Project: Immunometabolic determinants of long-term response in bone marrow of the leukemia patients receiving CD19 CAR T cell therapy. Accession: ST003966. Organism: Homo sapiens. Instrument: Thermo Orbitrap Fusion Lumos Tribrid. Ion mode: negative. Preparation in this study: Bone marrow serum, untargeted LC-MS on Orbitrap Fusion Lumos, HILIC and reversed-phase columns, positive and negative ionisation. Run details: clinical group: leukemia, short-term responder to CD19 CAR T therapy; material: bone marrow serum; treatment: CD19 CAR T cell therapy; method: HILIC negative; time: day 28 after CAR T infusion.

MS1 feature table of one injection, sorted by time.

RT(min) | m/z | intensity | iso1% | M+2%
8.29 | 247.9898 | 1.0e5 | - | -
8.29 | 278.0005 | 9.6e4 | - | -
8.29 | 171.0388 | 9.4e4 | - | -
8.29 | 328.9591 | 9.4e4 | - | -
8.29 | 241.0930 | 8.7e4 | - | -
8.29 | 242.9839 | 8.5e4 | - | -
8.29 | 294.0291 | 8.3e4 | - | -
8.29 | 315.0964 | 8.1e4 | - | -
8.29 | 339.2000 | 8.0e4 | 24 | -
8.29 | 297.1530 | 7.9e4 | - | -
8.29 | 484.0408 | 7.6e4 | - | -
8.29 | 178.9838 | 7.6e4 | - | -
8.30 | 145.0142 | 1.2e6 | 8 | -
8.30 | 101.0244 | 7.9e5 | - | -
8.30 | 286.9120 | 3.4e5 | - | -
8.30 | 173.9575 | 3.0e5 | 17 | -
8.30 | 177.0405 | 2.1e5 | - | -
8.30 | 256.9908 | 1.9e5 | - | -
8.30 | 194.9058 | 1.7e5 | - | -
8.30 | 362.1021 | 1.4e5 | 31 | -
8.30 | 413.0058 | 1.1e5 | - | -
8.30 | 139.0262 | 1.1e5 | - | -
8.31 | 331.0026 | 2.7e5 | 11 | -
8.31 | 209.9341 | 7.6e4 | - | -
8.31 | 278.9728 | 7.3e4 | - | -
8.32 | 248.9993 | 6.9e5 | 7 | -
8.32 | 166.9962 | 3.8e5 | - | -
8.32 | 250.9816 | 3.2e5 | - | -
8.32 | 356.9815 | 1.1e5 | - | -
8.32 | 268.9014 | 7.7e4 | - | -
8.34 | 172.0187 | 1.3e5 | - | -
8.36 | 290.0882 | 3.2e5 | 11 | -
8.36 | 259.1299 | 2.0e5 | 12 | -
8.37 | 281.1118 | 1.5e5 | - | -
8.37 | 262.9896 | 8.7e4 | - | -
8.37 | 256.9610 | 3.9e5 | - | -
8.37 | 292.8915 | 3.8e5 | - | -
8.37 | 254.9611 | 3.4e5 | - | -
8.37 | 233.9243 | 2.3e5 | - | -
8.37 | 276.9429 | 1.9e5 | - | -
8.37 | 358.9462 | 1.9e5 | 13 | 21
8.37 | 288.9089 | 1.5e5 | - | -
8.37 | 116.9724 | 1.1e5 | - | -
8.37 | 336.9643 | 1.1e5 | - | -
8.37 | 370.8689 | 9.0e4 | - | -
8.37 | 311.6660 | 9.0e4 | - | -
8.37 | 418.9131 | 8.8e4 | 20 | -
8.37 | 440.9495 | 7.7e4 | - | -
8.37 | 254.9067 | 7.6e4 | - | -
8.38 | 234.9213 | 1.7e5 | - | -
8.38 | 292.9459 | 1.6e5 | - | -
8.38 | 336.9099 | 1.3e5 | - | -
8.38 | 334.9386 | 9.5e4 | 24 | -
8.38 | 293.8911 | 8.2e4 | - | -
8.39 | 358.8919 | 7.8e4 | - | -
8.41 | 189.0881 | 4.2e5 | 8 | -
8.41 | 98.9719 | 9.0e4 | - | -
8.41 | 271.0912 | 7.3e4 | - | -
8.42 | 314.9282 | 2.4e5 | - | -
8.42 | 310.9022 | 1.8e5 | - | -
8.42 | 232.0261 | 1.4e5 | - | -
8.42 | 224.0235 | 1.2e5 | - | -
8.42 | 173.0034 | 8.1e4 | - | -
8.42 | 374.8948 | 7.6e4 | - | -
8.43 | 238.0582 | 1.9e5 | - | -
8.43 | 260.0401 | 1.9e5 | - | -
8.43 | 286.9508 | 1.0e5 | - | -
8.43 | 246.0418 | 1.0e5 | - | -
8.43 | 246.0053 | 8.8e4 | - | -
8.44 | 195.0887 | 3.3e5 | - | -
8.44 | 286.1021 | 1.0e5 | - | -
8.44 | 171.0775 | 9.2e4 | - | -
8.45 | 319.0271 | 9.7e5 | 11 | -
8.45 | 164.0386 | 4.1e5 | - | -
8.45 | 150.0230 | 2.7e5 | - | -
8.45 | 309.0681 | 2.7e5 | - | -
8.45 | 129.0557 | 2.3e5 | - | -
8.45 | 332.0899 | 1.3e5 | - | -
8.45 | 398.1198 | 1.2e5 | - | -
8.45 | 318.0741 | 1.2e5 | - | -
8.45 | 109.0406 | 1.2e5 | - | -
8.45 | 203.1037 | 7.4e4 | - | -
8.45 | 363.1401 | 7.4e4 | - | -
8.47 | 195.0449 | 9.6e5 | 6 | -
8.47 | 291.1311 | 8.5e5 | 10 | -
8.47 | 121.0444 | 8.2e5 | 4 | -
8.47 | 146.0589 | 6.3e5 | - | -
8.47 | 117.0193 | 6.1e5 | 4 | -
8.47 | 109.0407 | 3.9e5 | 6 | -
8.47 | 101.0720 | 3.9e5 | - | -
8.47 | 296.9947 | 2.9e5 | 12 | -
8.47 | 314.0213 | 2.7e5 | 13 | -
8.47 | 173.0091 | 2.7e5 | - | -
8.47 | 374.0425 | 2.3e5 | 21 | -
8.47 | 171.0663 | 1.8e5 | - | -
8.47 | 84.0455 | 1.7e5 | - | -
8.47 | 570.2167 | 1.6e5 | - | -
8.47 | 125.0357 | 1.2e5 | - | -
8.47 | 146.0695 | 9.1e4 | - | -
8.47 | 82.0298 | 7.8e4 | - | -
